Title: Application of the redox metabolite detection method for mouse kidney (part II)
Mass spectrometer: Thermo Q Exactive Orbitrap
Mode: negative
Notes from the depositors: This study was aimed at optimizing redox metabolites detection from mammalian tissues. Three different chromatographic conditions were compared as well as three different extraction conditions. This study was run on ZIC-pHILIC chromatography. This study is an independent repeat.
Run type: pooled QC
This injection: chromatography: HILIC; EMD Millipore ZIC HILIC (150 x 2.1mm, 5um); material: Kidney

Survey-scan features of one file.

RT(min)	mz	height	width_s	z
10.51	316.991	8.5e4	9	-
10.51	297.956	8.5e4	12	-
10.51	171.066	8.0e4	17	-
10.53	288.997	9.7e5	12	1
10.53	282.065	4.8e5	14	-
10.54	281.031	8.6e5	12	1
10.54	271.105	5.0e5	14	1
10.54	357.948	3.9e5	14	-
10.54	206.031	3.1e5	13	-
10.54	152.927	2.9e5	24	-
10.54	142.016	2.5e5	15	-
10.54	140.006	2.1e5	11	-
10.54	274.981	1.6e5	12	-
10.54	141.009	1.3e5	13	-
10.54	217.989	1.1e5	11	-
10.54	174.005	1.1e5	13	-
10.54	366.068	1.1e5	14	-
10.54	376.021	1.0e5	12	-
10.54	316.937	9.7e4	14	-
10.54	394.032	9.4e4	13	-
10.54	130.015	9.4e4	19	-
10.54	252.924	8.9e4	6	-
10.54	244.976	7.9e4	13	-
10.56	455.925	2.2e5	15	-
10.58	326.989	7.1e5	10	-
10.58	141.015	5.7e5	15	-
10.58	358.103	5.6e5	10	1
10.58	219.978	5.4e5	13	-
10.58	259.971	4.5e5	14	-
10.58	261.007	2.4e5	10	-
10.58	319.012	2.3e5	11	-
10.58	333.027	2.1e5	14	-
10.58	672.941	2.1e5	9	-
10.58	196.895	1.8e5	15	-
10.58	236.903	1.6e5	15	-
10.58	140.017	1.6e5	9	-
10.58	182.010	1.4e5	26	-
10.58	131.035	1.3e5	45	-
10.58	553.903	1.3e5	10	-
10.58	228.028	1.2e5	21	-
10.58	180.952	1.2e5	19	-
10.58	282.967	1.0e5	6	-
10.58	294.083	8.6e4	16	-
10.58	199.001	7.8e4	9	-
10.60	335.966	3.4e5	11	-
10.60	369.082	1.3e5	13	-
10.60	304.008	1.1e5	11	-
10.60	694.925	1.1e5	13	-
10.60	269.091	1.0e5	14	-
10.62	174.947	7.0e5	19	-
10.62	334.880	5.1e5	14	-
10.62	512.823	4.3e5	10	-
10.62	414.847	3.5e5	11	-
10.62	98.974	3.4e5	17	-
10.62	118.952	3.2e5	19	-
10.62	196.951	3.0e5	13	-
10.62	158.925	2.7e5	13	-
10.62	168.007	2.4e5	15	-
10.62	433.943	2.3e5	9	-
10.62	531.919	2.3e5	6	-
10.62	230.991	2.1e5	10	-
10.62	291.012	2.1e5	10	-
10.62	198.918	2.0e5	22	-
10.62	198.017	1.8e5	11	-
10.62	275.022	1.8e5	11	-
10.62	136.962	1.6e5	19	-
10.62	457.888	1.4e5	7	-
10.62	335.043	1.4e5	9	-
10.62	574.963	1.3e5	11	-
10.62	135.945	1.2e5	57	-
10.62	314.993	1.1e5	13	-
10.62	238.977	1.1e5	9	-
10.62	273.073	9.3e4	11	-
10.62	555.867	9.0e4	15	-
10.62	651.881	8.6e4	15	-
10.62	244.094	8.4e4	11	-
10.62	285.997	8.4e4	12	-
10.62	261.109	8.2e4	10	-
10.62	355.089	8.0e4	26	-
10.64	394.966	7.2e5	9	1
10.64	318.096	2.5e5	4	-
10.64	420.022	2.5e5	12	-
10.64	286.060	1.7e5	4	-
10.64	273.002	1.7e5	5	-
10.64	492.942	1.3e5	6	-
10.64	503.055	1.2e5	4	-
10.64	354.073	1.1e5	4	-
10.64	332.063	1.1e5	4	-
10.64	316.991	1.0e5	11	-
10.64	444.034	9.2e4	19	-
10.64	317.032	8.9e4	6	-
10.64	375.038	8.1e4	6	-
10.65	314.906	9.1e5	18	-
10.65	216.929	8.8e5	22	-
10.65	254.913	7.2e5	15	-
10.65	412.883	7.2e5	15	-
10.65	333.121	3.6e5	14	1
10.65	390.901	2.5e5	9	-
10.65	168.991	2.5e5	13	-
10.65	298.024	2.2e5	20	-
10.65	210.017	1.8e5	9	-
10.65	268.983	1.5e5	11	-
10.65	270.986	1.3e5	10	-
10.65	309.046	1.3e5	5	-
10.65	178.940	1.3e5	11	-
10.65	361.022	1.1e5	6	-
10.65	96.960	1.1e5	11	-
10.65	127.004	1.1e5	56	-
10.65	303.095	9.6e4	12	-
10.65	359.015	9.0e4	12	-
10.65	421.006	8.2e4	9	-
10.65	114.020	7.8e4	9	-
10.67	312.060	9.3e5	12	1
10.67	280.013	2.0e5	13	-
10.67	410.037	1.2e5	11	-
10.69	261.949	4.8e5	17	-
10.69	261.038	4.0e5	12	-
10.69	312.977	3.5e5	10	-
10.69	336.062	3.1e5	13	-
10.69	345.058	2.2e5	12	-
10.69	424.041	2.1e5	10	-
10.69	404.061	1.4e5	10	-
10.69	442.554	1.4e5	14	-
10.69	266.968	1.3e5	9	-
10.69	426.914	1.2e5	14	-
10.69	410.955	1.2e5	8	-
10.69	431.098	1.1e5	13	-
10.69	534.804	9.6e4	11	-
10.69	232.894	8.4e4	12	-
10.71	404.028	8.8e4	9	-
10.72	333.060	8.9e5	12	1
10.72	348.026	4.1e5	9	-
10.72	274.141	3.4e5	12	1
10.72	406.032	3.0e5	15	-
10.72	392.016	2.5e5	11	-
10.72	438.983	1.3e5	10	-
10.72	306.083	1.3e5	9	-
10.72	424.056	1.2e5	14	-
10.72	532.841	1.2e5	13	-
10.72	304.982	1.2e5	8	-
10.72	381.215	1.2e5	12	-
10.72	314.064	1.1e5	9	-
10.72	475.030	1.1e5	6	-
10.72	232.903	1.1e5	5	-
10.72	434.865	9.8e4	16	-
10.72	336.888	9.6e4	12	-
10.72	330.880	9.3e4	15	-
10.72	536.959	8.9e4	9	-
10.72	311.981	8.7e4	11	-
10.72	365.053	8.4e4	5	-
10.72	382.551	8.2e4	9	-
10.76	88.988	5.7e5	13	-
10.76	328.938	5.1e5	16	1
10.76	221.060	3.5e5	14	-
10.76	346.948	2.7e5	23	-
10.76	467.045	2.4e5	10	-
10.76	364.065	1.3e5	13	-
10.76	601.140	1.1e5	15	-
10.76	331.163	1.1e5	11	-
10.76	112.986	1.1e5	17	-
10.76	313.373	1.0e5	6	-
10.76	314.980	8.7e4	6	-
10.76	673.865	8.0e4	11	-
10.78	442.053	4.0e5	15	1
10.80	135.023	6.4e5	17	-
10.80	503.162	4.3e5	15	1
10.80	304.992	3.1e5	11	-
10.80	387.011	2.5e5	7	-
10.80	423.061	1.5e5	17	-
10.80	135.072	1.3e5	26	-
10.80	337.126	1.1e5	13	-
10.80	247.130	1.1e5	12	-
10.80	279.085	1.1e5	8	-
10.80	154.982	1.1e5	9	-
10.80	207.029	1.1e5	9	-
10.80	285.019	9.6e4	20	-
10.80	386.098	9.5e4	14	-
10.80	342.948	9.4e4	15	-
10.80	396.992	8.1e4	6	-
10.80	657.158	8.1e4	6	-
10.83	217.119	6.7e5	13	-
10.83	326.974	6.6e5	18	-
10.83	116.960	2.7e5	35	-
10.83	361.009	2.6e5	15	-
10.83	96.977	2.1e5	24	-
10.83	245.125	1.9e5	13	-
10.83	122.991	1.1e5	62	-
10.83	74.025	1.1e5	11	-
10.83	353.053	9.5e4	13	-
10.83	370.016	7.9e4	6	-
10.85	317.183	2.1e5	15	-
10.87	135.025	8.1e5	13	-
10.87	135.035	7.8e5	17	-
10.87	299.015	3.9e5	23	-
10.87	559.180	3.1e5	11	1
10.87	555.109	3.1e5	13	1
10.87	535.037	2.8e5	12	1
10.87	497.055	2.8e5	11	1
10.87	207.024	2.4e5	15	-
10.87	89.006	2.3e5	13	-
10.87	125.024	2.1e5	15	-
10.87	307.048	1.5e5	9	-
10.87	394.016	1.5e5	16	-
10.87	279.052	1.5e5	14	-
10.87	212.033	1.4e5	11	-
10.87	446.932	1.3e5	11	-
10.87	424.951	1.3e5	11	-
10.87	390.955	1.1e5	23	-
10.87	363.069	1.0e5	27	-
10.87	105.757	1.0e5	15	-
10.87	392.037	8.8e4	19	-
10.90	201.038	6.0e5	17	-
10.90	437.019	5.2e5	13	1
10.90	456.993	3.5e5	17	1
10.90	359.120	3.3e5	11	1
10.90	560.142	3.2e5	14	1
10.90	72.993	2.8e5	19	-
10.90	348.956	2.0e5	18	-
10.90	141.019	1.8e5	17	-
10.90	422.985	1.7e5	11	-
10.90	253.086	1.5e5	14	-
10.90	342.939	1.2e5	11	-
10.90	320.075	1.2e5	15	-
10.90	309.992	1.1e5	19	-
10.90	306.113	1.1e5	13	1
10.90	404.015	1.1e5	11	-
10.90	306.940	1.0e5	28	-
10.90	440.916	1.0e5	9	-
10.90	423.069	8.2e4	11	-
10.90	253.217	8.2e4	15	-
10.92	422.999	1.9e5	15	-
10.92	398.132	9.1e4	12	-
10.94	135.025	8.5e5	13	-
10.94	88.988	5.6e5	9	-
10.94	115.076	5.3e5	677	-
10.94	157.012	4.3e5	22	-
10.94	111.009	4.1e5	30	-
10.94	303.131	3.9e5	13	-
10.94	263.475	3.4e5	16	-
10.94	298.060	1.9e5	13	-
10.94	290.037	1.5e5	15	-
10.94	135.020	1.4e5	13	-
10.94	409.100	1.2e5	10	-
10.94	463.098	1.1e5	6	-
10.94	245.028	1.1e5	9	-
10.94	244.961	9.9e4	10	-
10.94	277.050	8.7e4	7	-
10.94	283.106	8.3e4	9	-
10.96	289.141	2.1e5	12	1
10.96	313.081	1.9e5	12	-
10.96	350.042	9.2e4	16	-
10.96	685.011	8.6e4	15	1
10.98	282.020	8.8e5	14	-
10.98	124.007	7.9e5	26	-
10.98	135.035	7.4e5	6	-
10.98	391.033	7.3e5	9	-
10.98	351.038	5.3e5	15	1
10.98	176.028	5.2e5	11	-
10.98	394.068	4.3e5	18	-
10.98	224.033	3.7e5	15	-
10.98	318.096	3.6e5	6	-
10.98	366.108	3.5e5	12	1
10.98	379.033	3.4e5	18	1
10.98	235.014	2.7e5	17	-
10.98	263.038	2.2e5	17	-
10.98	396.068	2.1e5	18	-
10.98	104.035	2.1e5	13	-
10.98	286.060	1.9e5	4	-
10.98	193.055	1.8e5	15	-
10.98	365.084	1.7e5	14	-
10.98	390.036	1.7e5	6	-
10.98	503.055	1.5e5	5	-
10.98	332.063	1.5e5	7	-
10.98	459.001	1.5e5	13	-
10.98	587.031	1.4e5	14	1
10.98	244.970	1.4e5	7	-
10.98	240.547	1.3e5	17	-
10.98	219.049	1.2e5	13	-
10.98	363.038	1.2e5	11	-
10.98	381.048	1.0e5	6	-
10.98	295.885	1.0e5	13	-
10.98	287.173	9.4e4	9	-
10.98	273.145	9.2e4	10	-
10.98	105.936	8.7e4	56	-
10.98	177.004	8.3e4	11	-
10.98	297.883	8.2e4	9	-
10.98	578.960	7.7e4	15	-
10.99	368.009	1.2e5	17	-
11.01	317.147	4.2e5	15	1
11.01	425.038	3.9e5	11	1
11.01	176.020	3.6e5	15	-
11.01	527.957	3.4e5	16	1
11.01	652.049	2.6e5	13	-
11.01	325.520	2.3e5	12	2
11.01	319.044	2.1e5	17	-
11.01	279.567	1.6e5	12	2
11.01	353.009	1.0e5	15	-
11.01	392.028	9.9e4	13	-
11.03	310.988	2.8e5	30	1
11.05	402.996	4.3e5	15	1
11.05	282.522	2.1e5	12	-
11.05	251.104	1.9e5	11	1
11.05	274.104	1.1e5	18	-
11.05	272.000	1.1e5	17	-
11.05	424.041	9.6e4	9	-
11.05	283.030	8.8e4	6	-
11.05	135.045	8.6e4	13	-
11.05	483.105	8.2e4	13	-
11.05	264.474	7.9e4	6	-
11.08	230.997	2.7e5	17	-
11.08	482.010	1.1e5	15	-
11.08	207.114	1.1e5	11	-
11.08	158.127	1.1e5	17	-
11.08	152.927	9.9e4	56	-
11.08	439.019	9.4e4	10	-
11.08	372.004	8.8e4	13	-
11.12	482.103	4.4e5	17	-
11.12	135.036	4.2e5	26	-
11.12	454.076	3.9e5	13	-
11.12	570.074	2.8e5	12	1
11.12	536.069	2.0e5	13	1
11.12	239.004	1.2e5	22	-
11.12	481.168	1.2e5	14	1
11.14	460.028	2.9e5	12	-
11.15	180.522	9.2e5	15	-
11.15	177.546	5.5e5	15	-
11.15	310.115	2.2e5	25	1
11.15	725.112	1.1e5	9	-
11.15	719.161	1.0e5	9	-
11.15	180.066	9.5e4	17	-
11.15	362.997	7.8e4	9	-
11.17	384.033	3.5e5	13	1
11.19	289.116	2.6e5	12	1
11.19	465.151	1.9e5	13	1
11.19	332.110	1.4e5	18	-
11.19	103.999	1.4e5	67	-
11.19	282.084	1.2e5	14	-
11.19	403.148	1.1e5	11	1
11.21	459.199	1.2e5	14	-
11.23	378.081	2.9e5	14	-
11.23	310.008	2.2e5	14	2
11.23	620.023	2.0e5	12	1
11.23	181.024	1.4e5	11	-
11.23	764.055	1.0e5	13	-
11.25	394.966	3.4e5	4	-
11.25	241.012	1.3e5	15	-
11.26	129.019	8.3e5	9	-
11.26	269.091	8.9e4	13	-
11.30	465.029	3.8e5	14	1
11.30	447.063	2.5e5	12	1
11.30	482.996	2.0e5	14	1
11.30	299.065	1.6e5	12	-
11.30	306.077	1.0e5	12	-
11.33	203.104	4.3e5	13	1
11.33	318.095	3.9e5	13	1
11.33	367.052	3.3e5	14	-
11.33	124.007	2.5e5	13	-
11.33	171.006	2.1e5	11	-
11.33	297.071	1.6e5	12	-
11.33	523.058	1.6e5	11	1
11.33	265.020	1.6e5	4	-
11.33	304.061	1.4e5	14	1
11.33	161.009	1.2e5	61	-
11.33	528.181	1.1e5	12	1
11.33	295.031	1.1e5	4	-
11.33	332.062	1.1e5	5	-
11.33	307.151	1.0e5	27	-
11.33	212.037	1.0e5	11	-
11.33	349.055	1.0e5	17	-
11.33	206.968	9.5e4	19	-
11.33	214.049	9.3e4	9	-
11.33	316.991	9.3e4	6	-
11.33	177.029	9.2e4	33	-
11.33	373.066	9.1e4	13	-
11.33	503.055	8.7e4	8	-
11.33	206.031	8.6e4	26	-
11.33	351.057	8.5e4	9	-
11.33	350.103	8.0e4	11	-
11.35	294.029	1.6e5	16	-
11.35	378.189	8.3e4	13	1
11.37	481.001	3.8e5	14	-
11.37	137.041	3.0e5	15	-
11.37	149.009	1.8e5	17	-
11.37	289.068	1.6e5	11	1
11.37	239.997	1.4e5	8	-
11.37	517.155	9.7e4	10	1
11.37	667.149	9.0e4	11	1
11.37	471.064	9.0e4	12	-
11.41	88.988	6.2e5	26	-
11.41	90.971	5.3e5	17	-
11.41	197.995	1.3e5	11	-
11.41	171.103	1.1e5	63	-
11.41	449.082	1.1e5	14	-
11.41	380.048	1.0e5	16	-
11.43	344.160	4.3e5	14	1
11.43	339.037	2.9e5	16	1
11.43	242.057	1.3e5	14	-
11.44	263.041	8.7e5	17	1
11.44	483.127	3.3e5	12	1
11.44	368.060	3.1e5	13	1
